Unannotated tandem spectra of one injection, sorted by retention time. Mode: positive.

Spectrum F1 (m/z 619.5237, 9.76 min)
strong (>30%): 619.5249
medium (5-30%): 333.2035 540.0056 617.4754
weak (<5%): 127.1559 135.1162 149.1286 167.1110 175.1130 211.0923 263.1582 289.9419 309.2766 310.2794 344.2805 359.2419 370.3786 501.3863 608.7384 616.4554 617.4278 617.5711

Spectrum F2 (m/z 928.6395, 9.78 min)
strong (>30%): 283.2630
medium (5-30%): 133.0863 284.2677 309.2785 311.2959 501.3810 925.6304 925.6912 926.6894 928.6497
weak (<5%): 87.0452 123.0443 153.0540 249.1506 327.2890 333.1931 349.2072 443.2802 443.3530 587.3536 615.4291 813.5807

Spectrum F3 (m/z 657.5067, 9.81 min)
strong (>30%): 317.1732 361.2351
medium (5-30%): 141.0940 281.2467 309.2791 315.1620 318.1766 319.1836 343.2231 345.2061 347.2205 359.2180 362.2433 373.2366 374.2466 654.5366 655.5036 655.5410 657.5019
weak (<5%): 109.1016 235.1002 311.3037

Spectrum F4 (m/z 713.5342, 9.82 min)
strong (>30%): 401.2312 713.5327
medium (5-30%): 311.2939 402.2350 403.2416
weak (<5%): 133.1149 169.1231 219.1346 283.2658 309.2816 357.2419 373.1983 373.2368 377.2346 399.2117 427.2781 429.2622 431.2750 511.3757 643.5145 710.5620 711.5313

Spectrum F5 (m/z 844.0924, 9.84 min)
strong (>30%): 841.6581 844.0972
medium (5-30%): 97.0635 109.0988 117.0890 173.1541 211.1577 231.1948 233.1742 283.2615 284.2638 309.2785 429.2814 487.3141 503.2952 591.3813 617.4734 840.5908 840.6359 840.8898 841.6105 842.5616

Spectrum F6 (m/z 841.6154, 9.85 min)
strong (>30%): 173.1538 283.2639 838.6365 839.6321
medium (5-30%): 115.1120 175.1348 203.1319 231.1941 233.1740 284.2687 289.2395 309.2806 311.2219 311.2932 312.2953 369.2651 371.2375 377.2148 502.2809 837.6340 839.9006 841.6145

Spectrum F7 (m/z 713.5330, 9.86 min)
strong (>30%): 401.2319 713.5335
medium (5-30%): 111.0859 217.1238 283.2714 305.1843 311.2980 361.2365 373.2037 373.2314 399.2133 402.1998 402.2380 403.2440 427.2925 429.2613 430.2990 431.2807 455.3130 456.3175 457.2983 711.5257

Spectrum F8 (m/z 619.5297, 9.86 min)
strong (>30%): 619.5283
medium (5-30%): 209.0766 209.1160 295.8939 455.9940 478.9832 540.0052 558.0206 617.4672
weak (<5%): 151.1202 261.1484 304.2018 307.1826 326.9902 329.9642 351.9657 353.7014 389.9833 459.3707 491.2599 551.3952 617.9080

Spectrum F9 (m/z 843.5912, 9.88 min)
strong (>30%): 283.2636 843.5905
medium (5-30%): 115.1130 173.1533 231.1966 284.2638 309.2785 840.6324 841.6168 841.6571
weak (<5%): 185.1378 243.1752 311.3002 313.1976 529.3433 557.3550 587.4578 648.0930 712.5033 839.6417 840.2314 841.2202

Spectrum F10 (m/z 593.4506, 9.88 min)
strong (>30%): 255.2299 593.4489
medium (5-30%): 227.2026 241.2121 256.2357 283.2630 310.3092 563.3687 569.4543
weak (<5%): 95.0821 97.1008 124.1249 155.1024 159.1257 198.1201 235.1314 292.2666 327.0040 327.3390 492.3903 505.3271 570.7095

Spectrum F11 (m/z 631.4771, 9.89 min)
strong (>30%): 209.0796 319.1876 347.2209 631.4773
medium (5-30%): 95.0848 227.2009 228.2056 233.1218 235.1070 237.1481 283.2643 311.2940 317.1685 320.1910 345.2063 348.2256 349.2234 571.5377 628.4071 629.4831 629.6107
weak (<5%): 121.0952

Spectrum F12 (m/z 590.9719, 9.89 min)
strong (>30%): 227.1990 255.2321 283.2633
medium (5-30%): 117.0900 136.1323 147.9881 164.0824 195.1128 199.1783 212.2381 223.1350 228.2026 241.2196 256.2385 284.2706 301.1093 314.2319 370.3832 563.3818 587.5475 589.3651 589.4368

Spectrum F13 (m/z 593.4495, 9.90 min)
strong (>30%): 593.4518
medium (5-30%): 255.2283 256.2325 284.2723
weak (<5%): 80.9502 196.0625 228.2121 233.0322 235.1284 255.1985 256.2016 257.2305 263.9527 295.9027 311.3369 315.2205 393.9251 495.3901 504.9208 563.3851 564.3803 591.4468

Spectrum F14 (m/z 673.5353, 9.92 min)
strong (>30%): 361.2329 671.5188 673.5313
medium (5-30%): 165.1279 283.2621 310.2776 311.2927 347.2083 351.2145 358.9409 359.2199 362.2383 373.2321 376.2471 380.2479 386.2418 387.2111 387.2518 409.7687 413.2671 554.8788 670.4667

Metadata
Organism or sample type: Homo sapiens
Mass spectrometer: maXis
Study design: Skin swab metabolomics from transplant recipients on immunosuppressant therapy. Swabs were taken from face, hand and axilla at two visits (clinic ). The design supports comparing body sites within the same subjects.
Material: hand skin swab
Side: Right
Extract: methanol 100%
Treatment: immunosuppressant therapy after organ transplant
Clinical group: transplant recipients, chronic illness
Time: lab visit
Method: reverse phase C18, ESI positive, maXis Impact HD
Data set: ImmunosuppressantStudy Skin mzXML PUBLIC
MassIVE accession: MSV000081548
